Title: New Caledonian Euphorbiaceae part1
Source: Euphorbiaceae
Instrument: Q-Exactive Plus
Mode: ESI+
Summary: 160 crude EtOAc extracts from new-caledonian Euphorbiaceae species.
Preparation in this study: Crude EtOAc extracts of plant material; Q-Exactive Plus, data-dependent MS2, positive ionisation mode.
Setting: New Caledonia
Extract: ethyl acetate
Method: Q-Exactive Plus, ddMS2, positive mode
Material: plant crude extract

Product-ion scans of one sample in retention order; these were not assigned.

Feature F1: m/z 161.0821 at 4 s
161.082[100]
134.071[19]
121.064[22]
120.056[72]
119.061[17]
96.045[20]
95.061[15]
93.045[54]
68.050[29]
64.081[15]

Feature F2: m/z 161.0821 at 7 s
161.082[100]
134.071[18]
121.064[22]
120.056[85]
119.061[19]
96.045[21]
95.061[21]
93.045[71]
68.050[35]
54.034[16]

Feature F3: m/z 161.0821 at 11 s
161.082[100]
134.071[15]
121.064[31]
120.056[74]
119.060[22]
96.045[25]
95.061[22]
93.045[58]
79.030[11]
68.050[28]

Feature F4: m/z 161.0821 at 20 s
161.082[100]
134.071[18]
121.064[31]
120.056[94]
119.060[30]
96.045[22]
95.061[22]
93.045[76]
68.050[49]
64.940[10]

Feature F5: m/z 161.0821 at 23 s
161.082[100]
134.071[20]
121.064[26]
120.056[79]
119.061[15]
96.045[23]
95.061[22]
93.045[59]
68.050[31]
54.034[12]

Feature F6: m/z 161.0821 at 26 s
161.082[100]
134.071[22]
121.063[19]
120.056[88]
119.061[22]
96.045[21]
95.061[20]
93.045[68]
79.029[8]
68.050[35]

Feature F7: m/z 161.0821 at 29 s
161.082[100]
134.071[13]
121.064[24]
120.056[89]
119.061[21]
96.045[27]
95.061[20]
93.045[75]
79.029[15]
68.050[32]

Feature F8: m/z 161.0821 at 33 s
161.082[100]
134.071[17]
121.064[37]
120.056[98]
119.061[25]
96.045[24]
95.061[25]
93.045[81]
92.050[8]
68.050[52]

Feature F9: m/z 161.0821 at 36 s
161.082[100]
134.071[18]
121.064[26]
120.056[81]
119.060[14]
96.045[20]
95.061[20]
93.045[69]
79.030[19]
68.050[41]

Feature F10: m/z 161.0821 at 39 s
161.082[100]
134.072[26]
121.064[35]
120.056[86]
119.061[27]
96.045[31]
95.061[23]
93.045[68]
68.050[40]
54.034[16]

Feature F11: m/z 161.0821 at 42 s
161.082[100]
134.071[20]
121.064[29]
120.056[68]
119.061[21]
96.045[24]
95.061[21]
93.045[63]
68.050[29]
54.034[12]

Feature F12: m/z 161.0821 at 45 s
161.082[100]
134.071[16]
121.064[29]
120.056[83]
119.061[20]
96.045[21]
95.061[18]
93.045[69]
79.030[13]
68.050[36]

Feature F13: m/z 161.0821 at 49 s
161.082[100]
134.071[19]
121.063[42]
120.055[76]
119.060[14]
105.070[16]
96.045[16]
93.045[46]
79.029[20]
68.050[28]

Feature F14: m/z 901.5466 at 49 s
605.240[13]
573.213[27]
555.204[9]
546.222[22]
545.218[100]
535.235[6]
529.223[23]
518.229[6]
517.224[26]
499.213[24]

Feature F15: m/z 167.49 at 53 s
157.011[23]
152.930[30]
150.951[16]
134.920[100]
116.909[18]
90.948[16]
79.022[54]
78.014[28]
62.991[15]
61.011[19]

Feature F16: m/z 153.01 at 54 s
148.977[15]
141.016[16]
123.008[100]
122.942[18]
111.969[17]
109.011[60]
101.014[38]
79.022[58]
63.007[23]
61.011[25]

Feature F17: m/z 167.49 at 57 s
157.011[32]
152.930[30]
150.951[14]
134.920[100]
116.909[17]
90.948[14]
79.022[52]
78.014[27]
62.991[12]
61.011[21]

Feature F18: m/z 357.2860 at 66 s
357.286[46]
340.259[32]
339.275[12]
322.249[14]
244.202[55]
227.175[100]
209.165[24]
131.118[35]
114.091[93]
96.081[14]

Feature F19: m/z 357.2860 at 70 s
357.286[52]
340.259[36]
339.275[14]
322.249[11]
244.202[54]
227.175[100]
209.165[23]
131.118[32]
114.092[91]
96.081[16]

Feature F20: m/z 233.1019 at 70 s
170.940[8]
127.039[9]
109.029[11]
99.044[24]
97.029[49]
86.097[9]
85.029[24]
81.034[11]
71.050[100]
69.034[36]

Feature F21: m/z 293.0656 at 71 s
275.054[42]
263.055[41]
247.060[100]
221.044[94]
219.065[90]
215.034[63]
193.050[48]
187.039[77]
159.044[84]
85.029[43]

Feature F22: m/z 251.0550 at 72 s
233.125[8]
233.044[64]
219.029[35]
206.054[8]
205.049[100]
191.034[25]
177.055[31]
175.039[16]
173.024[8]
147.044[11]

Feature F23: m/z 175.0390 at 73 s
175.039[100]
148.047[1]
147.044[12]
131.049[3]
129.034[1]
119.049[9]
101.024[1]
92.058[1]
91.055[14]
79.055[1]

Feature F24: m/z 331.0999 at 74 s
331.100[100]
215.053[54]
117.055[11]
110.147[3]
57.034[4]

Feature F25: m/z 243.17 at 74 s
208.133[3]
181.050[2]
155.070[2]
140.047[3]
131.118[13]
115.095[4]
114.092[100]
113.060[26]
85.065[36]

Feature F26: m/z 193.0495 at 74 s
193.050[43]
175.039[33]
165.054[16]
148.972[27]
147.044[98]
119.049[100]
116.930[9]
91.055[62]
62.019[9]
61.011[36]

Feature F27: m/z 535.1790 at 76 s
393.194[5]
279.084[100]
249.073[7]
206.924[5]
145.063[29]
123.080[6]
121.879[5]
90.998[4]
83.011[26]

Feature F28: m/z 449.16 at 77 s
449.161[16]
391.884[3]
348.097[10]
347.094[100]
259.079[5]
203.053[3]
193.049[4]
185.042[3]
175.040[7]
147.044[28]

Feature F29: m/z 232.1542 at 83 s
214.144[25]
132.102[18]
115.095[4]
114.091[100]
101.060[5]
96.081[4]
55.055[8]

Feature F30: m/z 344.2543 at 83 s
327.226[10]
326.244[15]
244.202[13]
228.159[12]
227.175[35]
214.143[4]
131.118[18]
114.092[100]
96.081[6]
89.060[6]

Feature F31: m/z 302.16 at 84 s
253.000[4]
234.990[100]
223.944[5]
216.979[9]
169.966[4]
168.959[4]
161.943[5]
158.974[4]
63.904[13]
62.019[30]

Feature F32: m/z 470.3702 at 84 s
470.370[46]
453.344[23]
357.286[47]
340.259[39]
322.249[34]
244.202[44]
227.175[86]
209.165[42]
114.092[100]
96.081[21]

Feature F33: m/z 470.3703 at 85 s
470.370[28]
357.286[37]
340.258[33]
322.248[26]
244.202[44]
227.175[81]
209.165[43]
131.118[21]
114.092[100]
96.081[23]

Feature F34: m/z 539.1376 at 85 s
539.134[13]
318.087[6]
317.084[69]
246.046[6]
245.042[100]
229.068[6]

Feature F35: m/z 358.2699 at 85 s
358.269[24]
341.242[17]
340.260[13]
245.186[31]
228.159[66]
227.175[39]
209.165[13]
132.102[12]
114.091[100]
96.081[11]

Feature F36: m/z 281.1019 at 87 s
263.091[28]
235.096[20]
234.089[23]
221.081[66]
220.073[24]
206.057[18]
204.078[38]
192.078[22]
191.070[31]
81.034[100]

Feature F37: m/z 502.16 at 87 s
502.161[100]
471.110[16]
369.116[9]
318.087[7]
317.084[30]
275.074[7]
207.063[8]
206.055[10]
169.048[9]
127.037[8]

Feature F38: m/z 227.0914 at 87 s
209.081[32]
195.065[17]
181.086[23]
178.062[85]
167.070[100]
166.062[28]
163.039[10]
152.047[12]
139.075[26]
137.060[11]

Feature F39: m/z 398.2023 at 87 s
163.060[13]
145.049[44]
127.039[32]
115.039[57]
97.029[74]
85.029[100]
73.029[95]
69.070[13]
69.034[32]
57.034[39]

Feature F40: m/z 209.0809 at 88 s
209.080[21]
203.938[10]
194.057[86]
181.086[27]
179.066[9]
179.034[28]
178.062[100]
166.062[36]
163.039[12]
149.023[9]

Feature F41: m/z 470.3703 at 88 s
470.370[58]
452.358[23]
357.285[48]
340.259[43]
322.249[38]
244.202[47]
227.175[82]
209.165[51]
131.118[25]
114.091[100]

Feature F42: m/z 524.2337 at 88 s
493.176[5]
429.105[4]
351.218[4]
209.080[5]
197.080[5]
185.081[100]
153.055[18]
133.049[5]
115.039[4]
97.029[6]

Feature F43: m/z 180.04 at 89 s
180.037[100]
157.011[7]
152.043[6]
151.039[36]
150.951[7]
135.044[13]
134.956[10]
134.032[8]
133.028[51]
123.044[52]

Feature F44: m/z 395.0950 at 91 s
395.094[100]
303.757[5]
257.979[5]
233.041[41]
201.015[29]
185.042[8]
151.039[8]
121.079[4]
86.097[4]
59.048[5]

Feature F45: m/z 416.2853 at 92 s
356.937[4]
333.295[4]
133.086[35]
89.060[100]
81.986[4]
61.004[3]

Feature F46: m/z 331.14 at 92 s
331.136[100]
322.922[2]
271.115[13]
262.894[2]
233.142[2]
231.047[3]
193.141[2]
177.220[2]
127.039[14]

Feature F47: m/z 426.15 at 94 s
426.145[72]
293.098[8]
218.003[3]
206.002[6]
186.969[13]
174.969[100]
157.966[3]
132.958[3]
91.055[19]
64.060[17]

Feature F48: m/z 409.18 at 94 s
409.183[100]
233.996[1]
203.052[3]
191.186[1]
75.089[1]
72.038[1]
64.098[1]

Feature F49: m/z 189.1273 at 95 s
189.127[100]
174.103[7]
171.117[85]
159.117[12]
156.093[40]
147.117[24]
145.101[18]
144.947[21]
119.086[16]
79.022[12]

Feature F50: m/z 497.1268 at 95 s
497.124[18]
275.053[100]
245.063[23]
227.053[12]
215.031[16]
197.021[29]
187.036[17]
175.039[12]
171.041[7]
147.044[7]

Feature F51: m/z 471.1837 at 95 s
471.184[100]
441.172[19]
277.105[14]
259.078[24]
235.093[10]
234.086[99]
185.042[18]
113.021[13]
63.940[22]
63.936[12]

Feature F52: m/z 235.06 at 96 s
217.086[14]
193.050[14]
190.063[13]
175.075[19]
175.039[100]
173.060[44]
157.065[18]
147.044[28]
145.065[23]
129.070[11]

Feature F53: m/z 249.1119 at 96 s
249.112[100]
231.101[18]
204.078[31]
189.091[29]
188.924[29]
187.075[54]
161.096[19]
159.080[71]
131.086[36]
129.070[28]

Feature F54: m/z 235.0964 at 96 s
235.096[34]
217.085[12]
193.049[13]
190.063[12]
175.075[21]
175.039[100]
173.060[52]
157.065[15]
147.044[26]
145.065[25]

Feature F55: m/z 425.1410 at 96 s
425.141[100]
293.100[21]
291.165[3]
248.912[3]
174.969[11]
128.847[3]
64.953[20]

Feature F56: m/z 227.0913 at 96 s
209.081[16]
182.053[7]
181.049[100]
179.071[3]
167.004[5]
155.070[35]
140.047[40]
123.044[9]
73.029[42]
55.019[4]

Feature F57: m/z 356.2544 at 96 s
244.202[5]
227.175[11]
208.133[20]
190.123[5]
131.118[11]
114.092[100]
113.107[3]
113.060[9]
96.081[5]
85.065[10]

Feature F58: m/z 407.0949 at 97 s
407.095[14]
349.183[3]
246.045[5]
245.042[100]
230.018[10]
185.042[9]
64.990[3]

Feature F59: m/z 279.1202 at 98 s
279.120[100]
219.059[6]
204.076[21]
149.023[92]
107.063[4]
71.086[5]
68.883[4]
64.058[33]
64.055[35]
61.011[21]

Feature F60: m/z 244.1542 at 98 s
185.006[2]
166.995[2]
132.102[16]
115.095[3]
114.091[100]
113.060[42]
86.068[2]
85.065[72]

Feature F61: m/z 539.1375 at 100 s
539.133[25]
317.084[56]
246.046[4]
245.042[100]
230.019[15]
105.943[3]
89.082[3]

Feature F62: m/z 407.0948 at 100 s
407.095[10]
354.912[5]
245.042[100]
230.019[7]
151.037[5]
63.907[47]
63.904[43]

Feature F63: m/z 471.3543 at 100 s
471.354[53]
453.344[33]
358.270[56]
341.242[42]
322.249[32]
245.186[54]
228.159[81]
227.175[60]
209.165[40]
114.092[100]

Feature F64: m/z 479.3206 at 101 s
479.320[100]
143.975[1]
96.019[1]
63.940[11]

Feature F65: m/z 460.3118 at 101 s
266.077[10]
205.047[100]
133.086[20]
89.060[53]
87.044[2]

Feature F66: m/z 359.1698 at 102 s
198.121[7]
197.117[87]
179.106[100]
161.096[20]
135.117[38]
133.101[17]
127.039[7]
114.092[5]
107.086[23]
85.029[50]

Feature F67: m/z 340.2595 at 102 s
340.259[62]
322.249[24]
228.159[11]
227.175[59]
226.191[15]
209.165[100]
114.091[90]
113.108[37]
96.081[81]
69.070[18]

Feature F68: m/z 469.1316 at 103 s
469.131[100]
337.090[12]
318.087[8]
317.084[83]
229.068[7]
183.065[15]
181.049[7]
175.036[14]
155.070[20]
123.044[23]

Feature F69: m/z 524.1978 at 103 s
213.076[92]
181.049[100]
154.062[36]
115.039[18]
97.029[22]
85.029[24]
73.029[45]
69.034[11]
65.086[11]
57.034[18]

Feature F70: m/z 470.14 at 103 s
470.135[45]
338.093[4]
337.089[10]
318.087[25]
317.084[100]
229.069[8]
228.159[4]
185.042[5]
175.036[17]
114.092[7]

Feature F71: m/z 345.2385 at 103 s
327.228[20]
245.186[16]
229.162[4]
228.159[59]
227.175[8]
137.060[13]
132.102[17]
115.076[3]
114.092[100]
96.081[8]

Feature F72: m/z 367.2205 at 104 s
367.220[100]
265.987[5]
259.976[5]
241.987[10]
233.961[13]
227.972[3]
224.984[4]
223.976[3]
211.976[3]
63.883[6]

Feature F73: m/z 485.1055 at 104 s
317.087[8]
219.018[13]
201.007[32]
185.013[46]
177.007[29]
161.012[10]
158.997[56]
143.002[22]
98.976[26]
63.922[100]

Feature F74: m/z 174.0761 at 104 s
174.076[100]
114.055[47]
102.055[10]
97.029[83]
96.045[12]
85.029[9]
84.045[28]
69.034[9]
60.045[48]
57.034[9]

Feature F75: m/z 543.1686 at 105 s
543.169[49]
397.110[21]
332.103[5]
331.100[100]
243.084[7]
235.058[28]
234.048[9]
185.042[12]
63.910[11]
63.906[12]

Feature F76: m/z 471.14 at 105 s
471.135[72]
338.092[16]
319.089[48]
318.088[100]
317.084[81]
279.044[10]
228.159[12]
176.040[14]
175.036[23]
114.092[18]

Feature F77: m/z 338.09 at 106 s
338.092[60]
305.851[4]
291.044[6]
263.050[7]
237.034[6]
186.045[14]
185.042[100]
176.039[8]
175.036[86]
65.950[8]

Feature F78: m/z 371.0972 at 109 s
275.055[75]
247.060[83]
233.044[100]
219.065[53]
205.049[92]
191.034[53]
181.049[72]
177.018[52]
85.029[59]
63.928[50]

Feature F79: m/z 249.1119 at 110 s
249.112[100]
231.101[17]
204.078[32]
189.091[26]
187.075[63]
161.096[21]
159.080[73]
157.065[18]
131.085[35]
129.070[19]

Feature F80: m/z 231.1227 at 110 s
231.122[5]
175.096[15]
157.086[17]
139.075[6]
129.091[5]
111.081[37]
83.086[100]
69.070[14]
57.034[15]
55.055[16]

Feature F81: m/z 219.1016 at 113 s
219.102[43]
201.091[42]
189.091[100]
175.075[15]
174.067[49]
159.080[33]
157.065[16]
141.070[18]
131.086[31]
129.070[16]

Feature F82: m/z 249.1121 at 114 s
249.112[100]
231.102[19]
204.078[36]
189.091[28]
187.075[52]
171.080[16]
161.096[23]
159.080[70]
131.086[33]
129.070[20]

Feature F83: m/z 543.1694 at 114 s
543.169[100]
513.121[11]
359.095[25]
343.100[3]
331.099[3]
317.085[4]
271.079[3]
192.040[4]
169.046[8]
155.032[3]

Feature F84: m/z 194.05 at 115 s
194.053[99]
179.029[7]
178.026[45]
166.058[4]
165.055[20]
149.060[7]
138.063[3]
137.060[17]
134.032[16]
133.028[100]

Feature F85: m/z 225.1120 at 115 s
225.112[19]
210.088[14]
193.086[35]
181.086[11]
168.078[30]
167.070[44]
165.091[55]
165.007[13]
162.067[21]
151.075[100]

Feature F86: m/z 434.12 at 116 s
397.091[18]
379.081[15]
338.074[14]
337.070[28]
323.091[26]
314.074[41]
313.070[100]
309.074[12]
284.064[33]
283.060[89]

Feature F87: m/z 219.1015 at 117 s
219.101[41]
201.091[39]
189.091[100]
175.075[15]
174.067[41]
159.080[25]
157.065[21]
141.070[15]
131.085[31]
64.039[15]

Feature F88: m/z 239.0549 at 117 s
239.055[100]
225.035[5]
224.031[71]
223.023[2]
209.007[5]
207.025[6]
206.021[83]
179.033[2]
178.026[5]
149.060[3]

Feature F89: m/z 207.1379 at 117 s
207.138[32]
189.127[28]
161.132[29]
149.096[50]
147.117[22]
123.081[87]
121.101[19]
119.086[30]
107.086[25]
95.086[100]

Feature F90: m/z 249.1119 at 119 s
249.112[100]
231.102[21]
204.078[30]
189.091[25]
187.075[53]
171.080[18]
161.096[23]
159.080[75]
131.086[37]
129.070[21]

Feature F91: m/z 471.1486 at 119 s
471.147[100]
259.079[22]
234.049[24]
203.053[10]
185.042[28]
113.021[24]
112.013[7]
96.018[5]
95.011[11]
83.011[8]

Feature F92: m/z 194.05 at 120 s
194.053[100]
179.029[6]
178.026[40]
166.058[4]
165.055[19]
149.060[12]
138.063[2]
137.060[17]
134.032[15]
133.028[94]

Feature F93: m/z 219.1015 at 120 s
219.102[41]
201.091[37]
189.091[100]
175.075[14]
174.068[44]
159.080[32]
157.065[20]
141.069[18]
131.086[29]
129.070[16]

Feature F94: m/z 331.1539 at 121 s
255.101[33]
253.122[26]
253.086[29]
227.106[63]
195.080[23]
189.091[27]
163.075[32]
151.075[100]
137.060[97]
119.049[22]

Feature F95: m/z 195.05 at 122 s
180.031[9]
179.029[48]
177.055[21]
166.058[22]
150.063[15]
145.028[20]
138.063[18]
135.033[11]
134.032[100]
133.028[32]

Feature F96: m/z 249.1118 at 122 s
249.112[100]
231.101[22]
204.078[37]
189.091[28]
187.075[54]
171.080[19]
161.096[23]
159.080[77]
131.086[31]
129.070[22]

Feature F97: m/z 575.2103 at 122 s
575.210[100]
526.348[3]
443.167[13]
397.125[13]
366.151[3]
275.751[3]
252.874[3]
224.906[3]
177.057[3]
78.985[3]

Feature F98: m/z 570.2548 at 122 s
250.116[8]
249.112[100]
233.118[3]
219.102[2]
187.075[4]

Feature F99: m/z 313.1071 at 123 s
280.073[19]
277.086[92]
249.091[63]
243.065[53]
231.080[23]
225.055[40]
175.075[20]
173.060[40]
161.060[19]
123.044[100]

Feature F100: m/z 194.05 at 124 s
194.053[100]
179.029[6]
178.026[40]
166.058[4]
165.055[19]
149.060[13]
137.060[18]
134.032[13]
133.065[5]
133.028[91]
